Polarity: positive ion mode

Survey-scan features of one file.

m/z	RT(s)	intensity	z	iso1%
146.166	42	1.9e2	1	16
110.003	43	7.6e2	-	-
111.011	43	2.7e2	-	-
128.020	43	1.9e2	-	-
223.988	43	4.0e2	-	-
200.973	43	3.2e2	-	-
112.007	43	2.7e2	-	-
182.964	43	2.2e2	-	-
225.989	43	1.6e2	-	-
151.037	43	1.6e2	-	-
114.989	43	1.5e2	-	-
198.941	43	1.4e2	-	-
224.992	43	1.3e2	-	-
114.101	45	3.8e2	-	-
131.128	45	3.6e2	-	-
116.070	45	1.6e2	-	-
542.732	46	1.1e3	-	-
458.769	46	8.5e2	-	-
544.731	46	6.9e2	-	-
460.769	46	4.0e2	-	-
794.619	46	2.3e2	-	-
878.583	46	1.9e2	-	-
712.658	46	1.8e2	-	-
546.731	46	1.7e2	-	-
290.846	47	2.6e3	-	-
206.882	47	1.6e3	-	-
122.923	47	9.7e2	-	-
292.847	47	8.6e2	-	-
716.616	47	8.4e2	-	-
632.655	47	8.4e2	-	-
718.614	47	6.3e2	-	-
464.729	47	5.6e2	-	-
800.576	47	5.5e2	-	-
548.693	47	5.4e2	-	-
208.886	47	5.3e2	-	-
802.579	47	4.8e2	-	-
806.539	47	4.7e2	-	-
722.580	47	4.2e2	-	-
886.539	47	4.0e2	-	-
638.618	47	4.0e2	-	-
890.504	47	3.7e2	-	-
968.506	47	2.8e2	-	-
1054.466	47	2.8e2	-	-
970.500	47	2.7e2	-	-
974.466	47	2.5e2	-	-
1144.389	47	2.2e2	-	-
626.698	47	2.0e2	-	-
1136.433	47	2.0e2	-	-
124.924	48	2.1e2	-	-
374.810	48	1.7e2	-	-
251.031	48	1.2e3	-	-
532.706	48	3.2e2	-	-
418.954	48	3.0e2	-	-
208.973	49	1.0e3	-	-
222.989	49	8.5e2	-	-
112.897	49	3.3e2	-	-
210.973	49	1.9e2	-	-
213.074	49	8.3e2	-	-
175.114	50	2.1e3	-	-
185.033	50	1.3e3	-	-
296.068	50	2.9e2	-	-
446.759	50	1.8e2	-	-
171.018	50	1.2e2	-	-
130.044	50	6.9e2	-	-
147.074	50	6.8e2	-	-
174.896	50	2.9e2	-	-
258.111	50	2.3e2	-	-
104.101	51	6.5e2	-	-
176.105	52	1.3e2	-	-
214.060	52	1.2e2	-	-
159.077	52	1.8e2	-	-
219.027	52	1.6e2	1	9
302.027	55	3.4e2	-	-
263.016	55	4.1e2	-	-
458.186	55	3.0e2	-	-
246.060	55	2.5e2	-	-
117.073	55	1.5e2	-	-
382.078	56	5.6e2	-	-
244.093	56	4.4e2	-	-
383.079	56	4.2e2	-	-
490.177	56	3.2e2	-	-
723.200	56	3.0e2	-	-
279.049	56	2.2e2	-	-
553.120	56	2.0e2	-	-
127.039	56	2.0e2	-	-
1065.322	56	1.4e2	-	-
343.124	56	1.3e2	-	-
358.097	56	1.1e3	1	17
396.053	56	8.0e2	1	22
476.011	56	6.5e2	-	-
834.097	56	4.2e2	1	48
664.117	56	3.5e2	1	31
261.036	56	2.2e2	-	-
543.126	56	1.9e2	-	-
818.131	56	1.8e2	-	-
478.009	56	1.7e2	-	-
344.086	56	1.6e2	-	-
182.031	56	1.4e2	-	-
145.050	56	1.3e2	-	-
1101.176	56	1.3e2	-	-
